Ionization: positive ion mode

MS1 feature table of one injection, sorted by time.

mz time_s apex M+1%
421.770 1076 2.9e1 -
163.991 1076 1.8e1 -
200.993 1076 1.7e1 -
143.042 1076 1.2e1 -
261.876 1076 1.1e1 -
169.978 1076 5.8e1 -
102.018 1076 2.7e1 -
109.026 1076 1.5e1 -
566.667 1076 1.4e1 -
453.758 1077 5.5e1 -
260.868 1077 2.6e1 -
171.996 1077 6.4e1 -
156.970 1077 4.9e1 -
110.524 1077 2.9e1 -
136.466 1077 1.9e1 -
129.957 1077 1.5e1 -
148.473 1077 1.3e1 -
408.768 1078 6.2e1 -
145.933 1078 4.7e1 -
155.995 1078 2.3e1 -
127.457 1078 1.6e1 -
200.998 1078 1.3e1 -
358.808 1078 1.3e1 -
195.996 1078 7.9e0 -
112.964 1079 6.0e1 -
142.965 1079 5.7e1 -
455.754 1079 3.0e1 -
140.960 1079 2.8e1 -
151.951 1079 1.2e1 -
208.943 1079 8.1e0 -
576.624 1079 1.7e1 -
427.760 1079 1.4e1 -
210.922 1080 3.9e1 -
133.976 1080 2.0e1 -
173.951 1080 1.3e1 -
125.475 1080 1.2e1 -
124.959 1080 1.1e1 -
580.617 1080 9.1e0 -
414.730 1080 5.0e1 -
309.839 1080 1.8e1 -
114.972 1081 6.5e1 -
146.982 1081 2.5e1 -
299.902 1081 2.3e1 -
153.947 1081 1.1e1 -
578.632 1081 1.1e1 -
142.969 1081 6.1e1 -
276.883 1081 2.2e1 -
223.907 1081 2.1e1 -
199.987 1081 1.4e1 -
143.967 1082 3.3e1 -
261.856 1082 1.5e1 -
206.429 1082 1.5e1 -
103.965 1082 1.1e1 -
311.847 1082 1.0e1 -
530.657 1082 9.1e0 -
148.469 1082 9.1e0 -
325.812 1082 8.4e0 -
121.967 1082 8.1e0 -
147.971 1082 6.5e1 -
414.725 1082 4.6e1 -
185.962 1082 3.9e1 -
415.734 1082 2.3e1 -
351.867 1082 1.3e1 -
385.811 1083 2.8e1 -
144.939 1083 1.4e1 -
307.845 1083 1.1e1 -
607.619 1083 1.1e1 -
165.449 1083 4.4e1 -
406.787 1083 1.3e1 -
310.843 1084 4.1e1 -
304.872 1084 2.9e1 -
109.027 1084 1.0e1 -
422.765 1084 8.1e0 -
180.989 1084 1.5e1 -
194.927 1084 1.1e1 -
505.684 1084 1.0e1 -
129.954 1085 1.2e1 -
158.001 1085 2.1e1 -
127.968 1085 1.2e1 -
281.861 1085 9.5e0 -
335.864 1086 1.5e1 -
427.739 1086 1.0e1 -
111.526 1086 8.1e0 -
165.451 1087 3.7e1 -
480.677 1087 1.2e1 -
398.742 1087 1.1e1 -
136.465 1087 1.1e1 -
340.822 1087 1.1e1 -
159.969 1088 5.9e1 -
293.836 1088 4.3e1 -
112.022 1088 1.8e1 -
185.916 1088 1.4e1 -
247.857 1088 1.3e1 -
127.457 1088 1.0e1 -
288.881 1088 9.1e0 -
104.966 1088 7.8e0 -
303.874 1088 2.9e1 -
110.524 1088 1.9e1 -
125.476 1088 1.6e1 -
455.735 1088 1.1e1 -
